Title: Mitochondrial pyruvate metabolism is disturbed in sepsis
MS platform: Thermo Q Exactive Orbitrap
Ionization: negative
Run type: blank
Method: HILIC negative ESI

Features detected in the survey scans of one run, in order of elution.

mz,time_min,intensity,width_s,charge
465.297,24.25,3.2e5,18,-
226.137,24.26,3.1e6,11,-
469.291,24.27,1.0e7,11,1
116.929,24.27,1.0e7,176,-
245.158,24.27,3.8e5,18,-
401.264,24.27,3.2e5,5,-
436.218,24.28,7.6e6,15,1
455.312,24.28,1.3e6,22,-
264.118,24.28,6.0e5,20,-
336.147,24.28,4.2e5,14,-
298.184,24.28,3.6e5,9,-
222.070,24.28,3.6e5,31,-
102.932,24.28,3.5e5,14,-
528.328,24.28,3.3e5,6,-
470.331,24.28,3.2e5,24,-
110.025,24.28,3.2e5,4,-
326.068,24.29,1.9e6,14,-
491.273,24.29,1.3e6,10,-
453.313,24.29,7.8e5,13,-
553.313,24.29,7.5e5,13,-
311.121,24.29,7.4e5,17,-
346.102,24.29,4.2e5,23,-
467.276,24.29,3.8e5,8,-
240.870,24.29,3.2e5,21,-
455.302,24.30,4.0e6,14,-
586.334,24.30,3.8e5,8,-
570.340,24.30,3.8e5,10,-
343.185,24.30,3.5e5,19,-
170.122,24.30,3.5e5,6,-
510.391,24.30,3.1e5,11,-
636.495,24.30,3.0e5,10,-
308.146,24.30,4.5e6,23,-
227.142,24.30,3.1e6,4,1
126.129,24.30,2.1e6,16,-
469.328,24.30,1.1e6,38,-
493.328,24.30,8.3e5,25,-
475.278,24.31,9.4e6,15,-
652.490,24.31,1.2e6,17,1
580.433,24.31,4.6e5,23,-
542.353,24.31,4.2e5,25,-
456.315,24.31,4.1e5,10,-
226.608,24.31,4.0e5,4,-
225.683,24.31,3.8e5,3,-
228.148,24.32,4.5e6,18,1
128.108,24.32,4.4e6,19,-
113.024,24.32,2.2e6,8,-
326.159,24.32,9.3e5,24,-
628.283,24.32,6.7e5,21,-
456.305,24.32,5.5e5,12,-
342.154,24.32,5.1e5,23,-
372.033,24.32,4.1e5,16,-
88.988,24.32,3.9e5,21,-
399.249,24.32,3.3e5,21,-
182.155,24.33,2.7e6,18,1
99.009,24.33,9.8e5,122,-
724.412,24.33,8.0e5,12,1
429.260,24.33,3.8e5,18,-
476.282,24.35,2.5e6,14,1
262.121,24.35,1.6e6,20,-
322.131,24.35,1.4e6,23,-
388.196,24.35,1.1e6,21,-
555.329,24.35,5.4e5,47,-
450.234,24.35,4.6e5,25,-
129.111,24.35,4.4e5,16,-
289.139,24.35,3.9e5,22,-
484.302,24.35,3.8e5,14,-
213.132,24.35,3.3e5,10,-
225.157,24.35,3.2e5,6,-
124.113,24.35,3.1e5,9,-
380.076,24.35,3.1e5,11,-
270.170,24.36,3.7e6,33,-
508.339,24.36,8.4e5,22,1
284.102,24.36,8.0e5,25,-
309.150,24.36,7.2e5,21,-
526.358,24.36,6.7e5,31,-
497.323,24.36,6.3e5,25,-
310.125,24.36,3.6e5,27,-
439.280,24.36,3.1e5,10,-
167.091,24.36,3.0e5,6,-
284.149,24.37,2.0e6,26,-
324.120,24.37,1.1e6,20,-
406.207,24.37,1.0e6,21,-
495.343,24.37,7.1e5,21,-
229.151,24.37,6.8e5,14,-
370.032,24.37,3.2e5,9,-
523.339,24.38,1.5e6,37,1
96.960,24.38,5.5e5,44,-
528.329,24.38,4.3e5,14,-
381.238,24.38,3.7e5,5,-
437.222,24.39,9.6e5,7,-
226.234,24.39,5.9e5,11,-
137.061,24.39,3.1e5,6,-
507.344,24.40,1.0e6,28,1
226.132,24.40,7.8e5,5,-
524.370,24.40,4.1e5,21,-
285.153,24.40,3.6e5,17,-
485.359,24.40,3.2e5,13,-
225.684,24.40,3.1e5,2,-
226.180,24.41,7.8e5,14,-
453.310,24.41,6.0e5,13,-
